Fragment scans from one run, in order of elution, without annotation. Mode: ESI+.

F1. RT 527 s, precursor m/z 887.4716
430.9054,18
434.2256,18
475.2163,22
477.2315,20
494.5593,24
503.2444,33
504.2434,20
549.2479,38
559.2404,35
577.2448,25
591.2537,81
592.2604,51
593.2687,21
608.2639,57
609.2701,100
610.2719,60
611.2666,24
616.9658,21
794.1999,21
835.2402,19
843.0417,20
869.5497,21

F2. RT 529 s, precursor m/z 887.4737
135.0022,13
158.9649,15
226.9562,47
484.6808,13
494.5616,26
531.2388,32
532.2437,18
549.2460,34
550.2368,15
551.2639,17
559.2835,14
591.2643,36
608.2589,24
609.2692,100
610.2730,52
611.2862,14
745.1467,13
802.6650,15
817.2578,14
840.4664,13
840.7319,13
883.6384,13

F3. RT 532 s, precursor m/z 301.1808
103.0759,18
111.0829,12
112.1280,15
135.0346,15
137.1360,12
163.1557,16
179.1803,12
180.1514,13
184.8951,16
185.8898,12
202.1842,13
212.8414,12
218.8421,13
223.0345,13
233.1255,14
239.2384,14
257.2497,62
258.2510,100
258.2823,14
259.2525,13
276.2553,23
301.1772,13

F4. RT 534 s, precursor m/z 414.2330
141.9609,18
171.0052,18
198.0955,24
229.1219,22
266.1681,19
282.8839,23
282.9742,17
299.8019,19
301.2130,100
302.2161,36
303.2216,29
313.1967,20
318.1407,21
328.1630,21
331.2098,20
333.2415,20
335.1368,16
385.3387,29
405.9850,22

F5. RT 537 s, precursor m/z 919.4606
158.9685,100
205.9261,65
211.1142,90
220.9259,63
226.9561,73
292.9587,83
301.1786,82
415.8585,65
430.9097,70
448.2195,87
453.9436,65
477.2684,85
506.2794,67
524.6128,75
536.2403,100
565.9690,73
566.9355,78
591.2370,78
609.2576,80
677.9854,78
867.3734,65
874.8698,75

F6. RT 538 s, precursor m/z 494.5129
226.9498,100
227.0509,37
232.8522,30
242.2825,29
288.9187,33
297.1953,31
303.2759,30
306.9126,47
311.1641,47
401.1031,35
414.2732,34
424.8903,43
425.8838,42
428.7352,34
428.9949,33
430.2079,40
439.2011,34
453.7871,41
456.3178,34
472.2681,44

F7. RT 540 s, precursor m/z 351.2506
68.0196,36
100.0818,29
102.0559,31
109.1051,28
123.1265,27
124.0537,32
147.0720,29
149.1366,27
163.0795,31
175.0083,28
246.2054,26
270.7110,26
279.8256,28
286.8987,27
295.1934,62
302.2557,74
303.2654,100
303.8896,34
304.2680,27
333.2755,51
343.3865,37
349.1895,83

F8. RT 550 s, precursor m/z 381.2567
100.0768,15
101.9473,20
107.9686,15
109.1001,100
111.9910,14
127.1144,19
145.9433,16
184.8896,18
200.9971,16
219.0128,18
239.2368,16
255.0981,15
279.1898,19
297.1916,15
297.2705,17
301.0714,15
316.8673,17
318.1051,16
339.1807,39
368.4449,20
378.2715,14
379.2865,14

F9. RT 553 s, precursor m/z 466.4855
98.9626,10
166.0873,9
185.1195,10
215.8573,10
242.2853,19
262.9217,11
304.8752,12
335.1659,20
337.3048,10
370.2423,10
377.1530,12
391.2238,20
392.2277,16
409.2296,18
410.3839,9
426.1538,10
432.3006,100
433.2971,39
447.2794,19
462.8326,10
464.2950,10
464.9032,12

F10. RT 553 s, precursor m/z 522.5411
158.0875,65
226.9603,67
243.1226,93
257.1013,61
283.1613,77
303.0672,86
320.8620,81
329.0284,68
345.3879,72
388.8591,67
423.3438,61
431.9053,72
507.5244,100
519.5771,81
520.5797,65

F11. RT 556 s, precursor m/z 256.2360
45.9425,48
83.9504,73
90.8702,49
112.1133,49
130.9988,55
135.1179,60
149.1383,62
157.0808,48
160.9715,54
164.1489,53
183.0646,49
186.2265,60
195.1258,54
207.1734,97
221.0917,49
224.1447,48
232.0626,55
233.9285,61
238.2549,100
240.2699,55
254.1676,49
254.1961,54

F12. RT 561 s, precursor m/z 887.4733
226.9540,32
286.1137,8
441.2955,9
494.5630,29
522.5880,11
531.2517,14
532.2437,9
548.2330,11
549.1713,8
549.2518,19
550.2572,18
559.2367,16
591.2633,32
592.2675,12
593.2658,12
608.2606,30
609.2725,100
610.2783,19
611.2706,17
686.4407,8
765.8328,8
814.8016,8

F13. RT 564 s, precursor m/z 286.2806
90.9782,27
100.8568,24
109.1049,25
123.9426,25
145.8336,24
155.1928,39
165.0629,25
178.1716,27
211.0156,27
220.7984,24
220.9331,100
241.1156,40
243.9147,28
244.1853,28
244.3035,30
245.8834,28
261.8983,24
265.0128,24
275.0443,28
284.1940,25
284.2943,86
284.3274,26

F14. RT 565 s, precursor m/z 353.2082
90.9783,23
111.0681,23
115.1388,22
158.9686,26
161.2037,22
197.0545,20
220.9435,21
226.9522,55
233.1252,25
246.8615,23
268.1068,24
282.9037,20
289.1347,27
295.1908,38
298.7857,22
313.2908,100
322.8764,29
331.0972,20
331.2990,45
341.2996,22
347.2515,22
348.8148,20

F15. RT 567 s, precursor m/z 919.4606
226.9511,81
264.1226,49
397.3241,41
477.2699,39
518.2335,100
522.5959,40
563.2599,55
578.2912,39
622.2803,50
637.8805,44
651.2686,49
658.0256,49
677.9897,62
714.8370,44
750.7966,45
783.6271,39
789.9958,72
807.9852,56
815.1869,41
821.1994,48
843.6828,40
854.8958,49

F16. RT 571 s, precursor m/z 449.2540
131.9551,14
184.8842,14
226.9514,15
252.1089,15
314.8403,16
315.8583,14
319.0324,14
325.1230,14
337.1767,18
370.8214,14
376.0951,14
377.2182,18
383.2977,14
392.2343,96
393.2392,100
394.2469,31
403.2782,14
408.2702,14
410.9855,15
418.0043,14
446.2846,15
447.2850,33

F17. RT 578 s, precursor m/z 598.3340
131.0807,52
158.9623,38
174.0221,38
226.9526,100
260.9008,41
263.8708,37
288.9148,60
299.0129,42
312.3304,45
313.1929,50
393.7889,50
414.7926,66
461.2670,59
461.7758,39
523.7237,44
530.8586,41
543.3646,45
560.8705,38
587.9160,51
595.8741,43
595.9286,47
596.4120,54

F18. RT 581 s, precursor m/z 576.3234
137.0591,49
226.9491,90
242.8840,46
275.1602,53
327.2225,46
329.1770,64
362.9181,56
371.1742,47
439.1402,51
442.8703,78
448.9024,51
507.1490,49
511.0420,64
533.3752,47
540.8392,48
541.0197,46
565.4150,59
572.1227,49
573.3978,48
573.9031,100
574.4000,49
574.5677,52

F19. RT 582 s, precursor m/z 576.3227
106.9534,45
158.9635,76
226.9500,37
254.1453,46
288.9341,58
298.1807,40
306.8938,73
330.8802,38
358.2765,49
362.9264,51
442.8677,77
471.8092,45
485.7506,39
506.7677,39
540.3903,47
540.8484,36
544.3259,36
547.3301,52
565.3894,65
566.4050,37
573.3854,47
574.4133,100

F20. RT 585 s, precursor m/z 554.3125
168.0429,100
211.2038,85
217.1228,69
224.9321,78
226.9561,78
233.1892,69
332.6894,70
333.2051,89
420.8687,87
424.0696,74
459.2729,74
498.9252,85
510.7275,67
521.3352,69
543.3788,83
543.8865,94
551.8938,83
552.3235,67
552.5908,81

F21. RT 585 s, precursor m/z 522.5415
135.0530,48
184.8887,100
271.3302,60
280.2152,50
318.8760,45
357.1470,58
388.8397,46
388.8750,44
411.2559,44
447.2843,51
454.9619,58
456.8149,66
475.0401,44
481.5569,45
489.8346,46
509.4013,56
518.1340,43
520.5898,40

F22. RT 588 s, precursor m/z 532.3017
158.9656,31
168.1100,17
174.8661,15
177.1133,19
185.8925,18
226.9536,49
318.7943,17
365.4138,17
380.8739,19
395.7232,16
423.4469,16
429.3245,17
430.9088,20
453.7824,24
463.6988,20
507.7047,19
521.8673,15
524.0477,19
529.3567,24
529.4006,17
530.3810,24
530.5332,100

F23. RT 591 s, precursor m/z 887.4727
158.9675,6
184.8897,8
226.9535,11
503.2415,6
515.2298,7
531.2390,13
534.2491,7
548.2443,10
549.2520,25
550.2475,10
559.2448,10
560.2402,8
591.2602,40
592.2599,13
608.2592,33
609.2725,100
610.2750,31
611.2812,8
726.6906,6
870.5529,8
885.5384,6
885.6741,6

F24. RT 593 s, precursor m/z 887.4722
226.9531,16
227.9523,8
475.2135,8
503.2382,8
504.2449,15
530.2307,7
531.2299,10
548.2362,16
549.1796,7
549.2498,30
550.2512,20
559.2304,7
560.2388,13
591.2586,52
592.2628,29
593.2513,12
594.2365,7
608.2675,38
609.2701,100
610.2726,37
611.2734,10
825.8381,7

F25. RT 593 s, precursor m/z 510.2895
158.9724,20
226.9506,31
238.9109,16
240.8532,22
248.9048,23
254.2880,17
306.8863,21
308.8821,17
344.1428,16
373.1708,25
429.1057,21
444.8669,19
455.3354,16
499.3449,21
506.4135,17
507.3692,14
507.5698,18
507.6506,19
508.3645,14
508.4940,16
508.5793,100

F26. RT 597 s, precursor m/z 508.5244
150.1047,38
166.0900,38
226.9185,43
226.9528,83
263.1110,39
288.9278,73
314.9354,37
316.8033,37
329.2381,56
347.9264,37
396.2615,39
427.6594,36
433.4749,37
443.3607,40
445.8580,38
466.5359,38
466.8369,42
467.4219,37
488.3200,43
505.3268,77
506.4695,75
506.5681,100

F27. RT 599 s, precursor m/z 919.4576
158.9633,53
226.9561,100
398.4522,42
442.2388,36
476.2559,60
503.2462,41
504.2706,42
506.2735,55
518.2201,54
519.2833,41
535.2435,38
551.2864,43
563.2618,80
578.2897,41
591.2556,42
603.2686,39
620.4221,43
622.2830,37
699.7826,42
751.8616,37
840.3513,37
840.8533,40

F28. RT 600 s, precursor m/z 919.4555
90.9822,54
158.9657,100
226.9530,83
354.9164,52
489.2714,54
491.2408,77
492.2744,51
515.5255,49
518.2332,87
519.2385,65
549.2407,61
551.2598,100
564.2922,61
566.8900,49
578.2861,64
621.3003,54
622.2736,82
636.8365,53
651.2755,78
789.9893,56
791.0234,55
853.6000,49

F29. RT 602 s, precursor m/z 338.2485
72.0691,53
134.0967,96
167.0767,48
184.8626,46
184.8896,53
201.0536,45
231.0785,43
232.0053,58
241.9078,52
252.0078,47
266.1925,52
267.1941,97
267.7910,43
268.9910,42
298.3090,100
299.3136,53
301.1440,44
303.8929,40
307.0937,39
322.1653,40

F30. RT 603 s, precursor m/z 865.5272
158.9648,23
191.8280,20
226.9532,100
236.1313,25
242.9290,35
300.2323,20
301.1781,25
362.9307,36
364.2725,20
372.1944,20
430.9154,32
488.8212,25
556.8796,23
557.1287,20
634.8723,44
650.6371,22
660.8112,37
680.7636,23
767.5674,20
787.2862,21
797.7698,21
861.6870,32

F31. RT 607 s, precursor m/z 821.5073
175.9546,38
226.9520,100
246.8394,34
317.2072,35
362.9406,35
379.9182,40
393.4451,44
395.8849,33
397.2921,38
430.9169,86
443.8216,35
467.4776,32
510.1648,32
521.4482,34
593.0588,40
670.8883,32
673.7683,32
725.6755,35
817.5345,32
819.6140,32
821.5128,32

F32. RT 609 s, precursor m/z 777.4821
158.9347,25
172.1079,26
202.1020,26
226.9515,100
263.1337,27
277.1745,26
303.1645,24
306.8947,27
329.2346,23
353.8105,23
414.8764,25
420.7802,26
420.8823,24
441.2552,34
480.8493,28
494.5861,29
575.3024,26
608.9084,27
630.9570,31
641.1205,31
646.8455,24
708.9474,26

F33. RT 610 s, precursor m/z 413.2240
132.0557,28
135.0530,27
146.1247,32
189.0190,23
201.0802,29
246.2302,31
301.1432,24
302.1500,38
337.2101,25
341.9124,32
376.2880,24
392.0214,27
392.2303,29
410.4678,39
411.1541,27
411.2638,33
411.2951,30
411.4762,100

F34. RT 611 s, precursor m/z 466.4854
133.0847,64
212.8007,66
214.2492,77
215.2555,72
242.2890,75
268.3090,100
270.3195,84
302.1361,66
328.9783,70
329.2404,64
331.8874,66
332.8164,84
374.9109,67
385.3698,66
389.1851,66
407.1006,67
421.8262,61
431.0086,77
463.4414,69
464.2731,69
464.8609,62
464.9338,67

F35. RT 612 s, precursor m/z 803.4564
189.0146,2
226.9479,3
301.1406,13
302.1457,3
410.4768,2
413.2666,100
414.2694,28
415.2726,5

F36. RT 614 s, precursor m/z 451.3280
196.1892,6
216.0154,7
226.9552,9
244.9231,6
261.0165,12
265.1523,7
275.1236,6
294.9412,7
301.1403,8
316.1907,7
335.9173,7
336.8153,6
337.1515,6
346.1655,6
369.2398,6
381.2912,11
386.9146,7
387.2514,6
413.2632,100
414.2745,13
449.2133,13
449.3238,7

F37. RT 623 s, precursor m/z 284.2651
108.0741,100
110.1052,83
141.0941,83
216.9248,91
218.9155,80
219.9947,100
221.9061,87
226.2085,98
232.8680,87

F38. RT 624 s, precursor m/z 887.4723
226.9517,14
466.5347,8
485.2256,6
494.5655,21
495.5586,6
503.2408,6
515.2425,6
531.2435,6
532.2336,11
548.2361,12
549.2468,16
550.2503,7
559.2372,13
591.2588,49
592.2578,20
593.2597,7
608.2599,30
609.2701,100
610.2689,41
611.2679,12
869.5558,10
870.5645,7

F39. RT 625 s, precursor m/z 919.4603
200.9491,30
226.9537,100
227.9632,30
242.9210,50
291.9338,34
305.9051,30
347.9751,29
378.8948,30
430.9105,32
447.9016,45
475.2437,30
478.2920,34
518.2275,48
536.2379,39
546.2683,28
606.8273,30
622.2693,35
677.9758,42
791.0051,29
812.7109,29
842.7985,28
849.6542,29

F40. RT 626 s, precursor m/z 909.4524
77.8709,19
158.9660,34
226.9529,84
294.9412,17
362.9319,29
430.9131,51
431.9153,26
522.5896,24
537.2198,28
555.2392,20
556.2402,22
566.8851,34
581.2270,42
582.2105,21
631.2513,100
632.2598,35
634.8749,81
702.8601,55
770.8558,29
831.7517,17
838.8279,18
905.5607,27

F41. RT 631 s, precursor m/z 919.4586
158.9669,30
226.9528,100
260.8979,34
310.8910,30
436.8013,40
448.2154,32
454.9451,33
473.4798,30
491.2423,32
498.8988,41
506.2648,43
518.2285,46
535.2527,30
563.2762,29
597.2361,29
639.2797,38
651.2755,36
677.9666,48
787.8721,29
789.9877,66
871.6583,38
896.8074,30

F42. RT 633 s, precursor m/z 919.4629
158.9652,59
243.9373,59
306.8949,39
317.9384,40
362.9457,50
430.9188,71
453.9505,41
476.2557,51
479.3275,39
488.2368,40
494.5683,100
495.5681,56
518.2358,49
551.2646,76
565.9529,41
623.3157,51
634.8683,46
707.8406,38
714.8111,44
782.8535,50
786.7290,43
917.5775,60

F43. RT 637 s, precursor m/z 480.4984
158.9598,38
228.2789,40
235.1355,38
242.2948,29
244.1015,35
256.2661,33
343.7736,35
356.1507,40
361.1832,26
397.2766,28
418.8144,30
438.3456,27
441.3040,100
443.3022,31
444.1995,32
478.4858,25
478.5414,39

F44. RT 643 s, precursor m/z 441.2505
158.9637,41
171.0156,59
226.9487,36
262.8756,48
308.8963,36
318.1158,59
372.9788,55
373.1633,40
438.4988,100
439.1923,45
439.2789,91
439.5095,87

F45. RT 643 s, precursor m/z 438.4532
134.1017,70
185.8816,70
204.0651,91
289.9309,68
297.1333,75
306.8866,77
340.7946,92
347.7972,92
355.7566,100
366.7543,92
371.1592,68
396.3332,83
422.2557,79

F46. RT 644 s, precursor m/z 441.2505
158.9666,38
195.1396,43
226.9503,38
235.1386,41
279.1466,39
306.8898,34
307.8894,40
358.1407,44
359.7095,43
384.4131,38
396.2538,40
400.2579,40
403.0943,38
403.6900,37
409.2320,48
438.5049,62
439.1714,46
439.2743,33
439.5102,100

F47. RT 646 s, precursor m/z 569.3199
158.9629,29
200.9510,5
201.1977,5
226.9537,100
227.9567,24
294.9421,43
298.8618,8
362.9275,67
363.9284,11
430.8436,7
430.9135,62
431.9078,17
436.7056,5
457.2609,8
499.9028,6
532.3553,5
540.3442,6
566.1586,5
566.6267,13
566.8900,9
567.2532,5
567.3878,7

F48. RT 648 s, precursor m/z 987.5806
106.9514,8
216.9264,10
226.9532,50
242.9281,21
270.0105,11
315.1536,15
362.9210,15
371.1627,10
434.8979,9
438.5002,19
439.5077,17
441.2990,100
442.3009,56
443.3016,9
457.2583,16
465.8615,9
480.3041,9
483.2882,9
569.3835,73
570.3826,30
838.8685,8
857.2961,10

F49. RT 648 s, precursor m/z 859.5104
221.1123,5
226.9520,16
269.1151,5
315.1535,6
350.9783,5
355.1861,5
389.8491,5
403.0664,5
427.7009,5
438.5042,9
440.2859,6
441.2979,100
442.3015,35
442.8080,6
443.3006,11
466.5334,6
492.7377,5
620.8284,5
660.8273,7
728.7953,6
767.2819,5
813.9208,6

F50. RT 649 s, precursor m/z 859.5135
158.9637,12
200.8660,7
218.9215,7
226.9524,27
228.9561,7
243.9449,6
270.6977,7
315.1582,6
316.1555,8
375.7168,6
388.8592,11
401.0945,7
438.4988,8
441.2992,100
442.3047,31
453.1619,10
522.6721,7
524.8314,7
569.3781,9
660.8138,14
727.5435,7
761.8218,8

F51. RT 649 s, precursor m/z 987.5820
90.9783,4
158.9609,4
160.0232,4
226.9530,12
362.9261,6
438.5067,7
439.2804,4
439.5048,6
441.2985,100
442.2342,4
442.2991,26
442.8768,7
443.2957,7
457.2651,4
458.2574,6
569.3802,53
570.3875,23
571.3958,5
615.3352,4
618.7370,4
851.7912,5
984.5012,4

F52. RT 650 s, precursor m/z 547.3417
113.1356,9
146.1319,8
167.9190,11
184.8952,9
193.0157,83
195.0232,8
196.0165,8
211.0294,12
226.9529,13
274.1836,9
305.1398,100
306.1461,22
307.1438,8
323.1547,20
324.1595,16
434.8936,9
435.2781,13
441.3096,9
449.0751,8
471.5583,8
521.2715,10
545.3676,21

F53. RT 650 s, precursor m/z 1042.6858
158.9660,19
222.0485,8
226.9533,32
362.9288,23
415.0752,8
430.9100,29
494.5651,100
495.5712,47
498.9082,13
500.9100,10
542.7664,8
566.8925,8
569.3834,8
593.2112,10
630.7871,8
720.7753,11
770.8473,20
770.9249,8
813.2733,9
838.8430,14
868.8450,8
977.7146,8

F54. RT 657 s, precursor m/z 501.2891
158.9634,17
164.8995,7
184.8916,7
185.8897,7
226.9527,100
227.9493,19
294.9315,10
295.9371,9
308.9627,6
311.1744,6
320.8749,13
335.1801,7
362.9311,16
363.9313,9
364.9535,7
376.1956,7
388.7495,7
422.3335,6
454.5078,7
463.2617,6
498.3310,7
499.3610,9

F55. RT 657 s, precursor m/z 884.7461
226.9511,5
466.5373,11
467.5349,4
503.2433,6
521.2513,7
531.2370,19
532.2418,5
548.2457,8
549.2487,30
550.2501,14
558.2253,6
559.2324,10
560.2383,6
577.2446,7
590.2432,4
591.2597,68
592.2628,21
608.2645,28
609.2711,100
610.2751,31
611.2720,7
869.5624,4

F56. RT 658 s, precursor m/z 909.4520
226.9534,70
227.9529,15
362.9268,47
430.9187,24
494.5669,98
495.5706,23
498.8995,25
537.2285,33
555.2352,22
566.8920,29
581.2148,30
582.2166,21
587.2599,27
613.2442,31
631.2566,100
632.2541,50
633.2568,16
634.8815,55
702.8631,37
770.8491,42
905.5764,27
906.5674,19

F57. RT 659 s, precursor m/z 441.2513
315.1591,15
372.1658,4
438.5028,100
439.5069,51

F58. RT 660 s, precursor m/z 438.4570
52.0477,63
105.0679,76
107.0852,52
147.8139,53
158.9599,53
163.1531,64
189.0182,63
201.1580,52
219.0334,56
233.0068,63
237.1268,63
252.8826,61
274.2265,49
282.3149,56
301.1693,100
315.1596,87
323.9146,67
370.8865,59
371.1681,43
372.1626,45
425.7189,47
436.7635,56

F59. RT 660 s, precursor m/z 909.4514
158.9677,18
226.9514,42
252.8838,9
362.9278,21
430.9143,11
456.8375,10
494.5654,10
495.5692,10
498.8987,16
537.2288,27
555.2411,20
566.8940,11
581.2236,27
582.2224,16
587.2646,11
613.2429,10
614.2313,12
631.2521,100
632.2510,45
634.8757,14
702.8626,13
770.8449,11

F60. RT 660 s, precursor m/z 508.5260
150.0950,13
158.9699,14
198.8722,13
206.8783,12
226.9533,12
256.2666,23
256.2968,16
284.3260,11
287.8029,14
301.7867,11
307.1459,11
315.1653,12
374.8801,12
441.2974,100
442.2976,43
443.3035,13
448.4047,14
466.3942,13
485.2417,12
505.5091,11
506.4641,13
506.5273,12

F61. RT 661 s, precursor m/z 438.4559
97.1160,41
175.0371,41
238.2959,43
304.8755,33
312.1123,38
315.1541,100
316.1624,42
336.1946,35
356.0454,34
371.1700,59
396.7570,39
404.8784,35
406.7109,40
408.7648,36
409.4814,35
416.1220,34
417.4386,35
423.2008,43
426.8037,48
435.8736,40
436.4226,40
436.4726,38

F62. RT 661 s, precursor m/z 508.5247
215.7902,19
256.2660,20
270.3140,20
271.3038,23
282.8836,25
284.2914,23
285.2925,22
344.2202,26
363.7791,22
435.3833,19
439.1294,20
441.3004,100
442.3023,75
447.7599,24
453.8202,23
461.1173,22
468.2788,20
487.8495,26
499.7433,23
502.8719,23
506.4657,22
506.5710,23

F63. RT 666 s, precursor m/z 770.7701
158.9648,23
159.9691,9
226.9527,100
228.9532,10
344.3683,7
361.2478,8
362.9279,28
363.0053,9
363.9361,8
366.9030,8
409.2442,7
430.8518,8
430.9157,24
442.9212,10
494.5865,9
498.9002,19
560.7814,7
566.8937,15
634.8785,16
702.8599,21
727.4752,12
766.5140,10

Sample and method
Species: Cyanobacteria
Instrument: maXis
Preparation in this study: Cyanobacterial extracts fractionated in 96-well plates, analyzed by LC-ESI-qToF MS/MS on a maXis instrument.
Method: LC-ESI-qToF MS/MS, maXis
Study: Cyanobacteria
